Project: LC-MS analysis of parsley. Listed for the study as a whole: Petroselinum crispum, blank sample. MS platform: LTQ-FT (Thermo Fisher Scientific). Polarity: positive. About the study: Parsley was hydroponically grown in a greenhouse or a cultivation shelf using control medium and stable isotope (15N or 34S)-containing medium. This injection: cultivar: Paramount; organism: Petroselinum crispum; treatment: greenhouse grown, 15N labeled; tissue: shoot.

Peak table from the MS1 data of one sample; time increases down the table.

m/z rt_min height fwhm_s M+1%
390.1759 42.93 3.8e4 15 -
650.0674 42.93 3.6e4 14 -
613.9553 42.93 3.0e4 24 -
451.0638 42.93 2.6e4 26 28
581.6346 42.96 4.0e4 16 -
564.1925 42.96 3.9e4 23 21
561.3120 42.96 3.9e4 14 39
249.0606 42.96 3.3e4 14 -
511.2547 42.96 2.7e4 12 -
842.2366 42.96 2.7e4 20 38
472.1451 42.96 2.2e4 22 -
599.2682 43.00 3.3e4 16 28
586.2497 43.00 3.1e4 16 27
1381.3433 43.00 2.6e4 26 -
651.2496 43.00 2.3e4 16 -
413.1079 43.03 9.1e4 26 21
591.3592 43.06 3.3e4 14 27
896.3771 43.06 3.0e4 14 45
526.2697 43.06 2.4e4 10 -
650.0912 43.06 2.2e4 8 -
449.2384 43.10 5.8e4 16 22
460.2754 43.10 5.6e4 12 18
551.1035 43.10 5.6e4 18 24
892.3458 43.10 5.2e4 22 33
459.1711 43.10 4.3e4 14 27
287.1853 43.10 3.0e4 12 26
629.3150 43.10 2.8e4 14 36
295.1024 43.13 3.1e4 20 -
942.4554 43.13 2.2e4 22 53
513.2541 43.16 4.0e4 14 -
283.1540 43.16 2.8e4 14 -
1071.3201 43.16 2.8e4 12 41
566.2810 43.16 2.7e4 14 23
1028.4928 43.16 2.3e4 12 59
445.2070 43.20 3.4e4 42 25
501.1736 43.23 3.0e4 36 -
526.2492 43.27 4.2e4 28 21
755.1985 43.27 2.4e4 15 41
581.1503 43.30 8.0e4 14 38
784.4546 43.30 4.5e4 12 37
705.2523 43.30 3.6e4 14 56
606.2395 43.30 3.1e4 12 29
650.0414 43.30 2.3e4 14 -
681.3696 43.34 2.8e4 16 32
716.4070 43.34 2.3e4 12 44
650.0743 43.37 2.8e4 14 -
411.1288 43.41 3.7e4 17 20
533.1718 43.41 2.8e4 14 -
526.2517 43.41 2.6e4 21 -
738.3765 43.41 2.3e4 14 45
610.2344 43.44 1.0e5 19 26
429.1392 43.44 8.6e4 16 18
393.1183 43.44 3.2e4 14 20
827.2249 43.44 3.0e4 12 31
650.0596 43.44 2.9e4 25 -
699.2810 43.44 2.9e4 14 42
629.1486 43.44 2.8e4 16 -
1058.4247 43.44 2.6e4 14 52
780.2929 43.44 2.5e4 16 47
406.2436 43.44 2.4e4 13 28
369.1181 43.47 9.0e4 22 -
404.1553 43.47 6.8e4 19 18
503.1806 43.47 5.0e4 17 32
341.1384 43.47 3.6e4 14 22
425.0927 43.47 3.3e4 59 18
183.0859 43.47 2.9e4 38 -
581.6369 43.47 2.3e4 27 -
412.2179 43.50 2.6e4 19 -
395.1913 43.53 4.3e4 19 17
526.2367 43.53 3.4e4 21 -
650.0519 43.53 3.3e4 11 -
613.9452 43.53 2.8e4 13 -
480.4784 43.53 2.5e4 21 -
552.5465 43.53 2.5e4 48 -
1381.3145 43.53 2.3e4 25 -
660.3445 43.53 2.2e4 20 -
735.2266 43.56 1.1e5 13 36
344.2099 43.56 1.0e5 15 15
643.3176 43.56 7.2e4 20 31
979.2733 43.56 3.0e4 15 58
372.2412 43.56 2.6e4 15 -
736.7265 43.56 2.3e4 27 44
548.3102 43.59 1.0e5 15 24
475.2176 43.59 3.9e4 23 27
441.2332 43.59 3.1e4 15 -
525.2341 43.59 2.9e4 15 -
551.1402 43.59 2.5e4 11 -
616.2604 43.62 6.0e4 13 29
697.2433 43.62 5.6e4 15 45
657.2701 43.62 2.9e4 20 33
309.1728 43.62 2.9e4 17 -
444.2806 43.65 7.8e4 17 19
546.3125 43.65 5.6e4 13 24
547.3330 43.65 4.3e4 13 -
526.2176 43.65 3.7e4 17 -
638.2297 43.65 3.5e4 13 37
690.6553 43.65 2.8e4 23 -
480.4604 43.65 2.5e4 17 -
391.2844 43.65 2.3e4 91 25
736.6993 43.65 2.2e4 23 -
307.1024 43.68 1.1e5 20 -
845.3395 43.68 1.0e5 13 46
540.2444 43.68 7.1e4 18 27
450.1972 43.68 3.4e4 28 26
581.5967 43.68 2.7e4 8 -
585.2886 43.68 2.2e4 15 -
650.0299 43.72 3.3e4 35 -
613.9187 43.72 3.2e4 37 -
859.4180 43.72 2.5e4 33 45
876.4444 43.72 2.4e4 39 48
958.3204 43.72 2.4e4 13 -
467.2853 43.75 1.1e5 15 23
433.1706 43.75 2.6e4 20 26
515.2886 43.78 5.7e4 13 18
509.1059 43.78 3.5e4 20 -
736.7142 43.78 3.0e4 16 -
480.4700 43.78 2.8e4 26 -
605.3384 43.78 2.3e4 15 -
513.2546 43.78 2.3e4 15 -
442.0352 43.78 2.2e4 7 -
622.3651 43.81 1.2e5 15 29
861.4335 43.81 4.2e4 51 44
690.6643 43.81 2.3e4 18 -
1105.0505 43.81 2.2e4 18 -
652.4119 43.84 1.2e5 14 26
537.3275 43.84 4.3e4 15 29
639.1560 43.84 4.1e4 16 24
483.2607 43.84 4.0e4 11 45
581.6125 43.84 3.7e4 11 -
436.2178 43.84 2.6e4 11 -
552.5324 43.84 2.2e4 16 -
650.0380 43.87 3.0e4 11 -
613.9249 43.87 2.7e4 14 64
446.2876 43.91 6.7e4 18 -
473.2019 43.91 4.4e4 18 30
506.2995 43.91 2.8e4 18 24
679.3542 43.91 2.7e4 28 -
575.2469 43.91 2.3e4 20 36
474.3273 43.94 8.9e4 16 26
371.1832 43.94 6.6e4 14 18
549.1453 43.94 2.8e4 18 34
714.3913 43.97 3.2e4 24 37
540.3018 43.97 2.6e4 12 30
526.2011 43.97 2.2e4 8 -
183.0861 44.01 3.2e4 63 -
482.2600 44.01 2.8e4 20 16
492.2078 44.04 6.5e4 14 23
475.2175 44.04 5.1e4 19 27
348.2018 44.04 5.0e4 16 18
542.2598 44.08 2.6e4 14 29
433.1126 44.08 2.5e4 19 25
501.2333 44.11 4.6e4 17 32
592.2241 44.11 3.3e4 14 -
433.1133 44.11 2.4e4 21 26
586.2496 44.15 3.9e4 14 29
650.0573 44.15 2.5e4 8 -
721.2472 44.15 2.3e4 12 -
638.2295 44.18 5.6e4 14 22
455.1315 44.18 3.1e4 20 19
399.1650 44.22 2.9e4 20 -
735.2266 44.22 2.5e4 14 31
339.1074 44.25 2.5e4 16 -
663.3592 44.25 2.3e4 16 39
681.3695 44.25 2.2e4 18 38
538.2286 44.28 4.9e4 16 29
504.3017 44.28 3.4e4 14 26
581.6194 44.32 3.1e4 24 -
685.4010 44.32 2.9e4 22 37
395.1912 44.32 2.6e4 18 21
650.0450 44.32 2.5e4 26 -
613.9334 44.32 2.2e4 18 -
526.2289 44.35 2.8e4 35 -
717.3909 44.35 2.3e4 12 48
366.0977 44.38 4.4e4 20 17
509.2231 44.38 3.5e4 16 25
435.1288 44.38 2.5e4 18 27
346.1860 44.38 2.4e4 16 -
585.2342 44.41 1.1e5 16 23
592.3362 44.41 6.4e4 14 27
539.3430 44.41 4.5e4 39 37
581.6244 44.41 2.7e4 10 -
511.2571 44.41 2.3e4 18 -
529.2679 44.45 9.0e4 14 18
591.3591 44.45 3.2e4 14 21
183.0864 44.45 3.2e4 32 -
459.1712 44.45 2.6e4 18 35
405.1947 44.45 2.5e4 8 -
581.6331 44.48 2.8e4 14 -
650.0587 44.48 2.4e4 14 -
622.3833 44.52 8.1e4 16 33
611.1610 44.52 6.7e4 16 31
666.3912 44.52 6.4e4 14 36
423.1287 44.52 5.7e4 14 22
667.1511 44.52 3.9e4 21 37
559.3149 44.52 3.5e4 14 -
207.1015 44.52 2.8e4 8 -
696.4386 44.55 4.6e4 14 29
757.1983 44.55 3.2e4 16 40
637.1403 44.55 3.1e4 16 30
581.6532 44.58 3.9e4 23 -
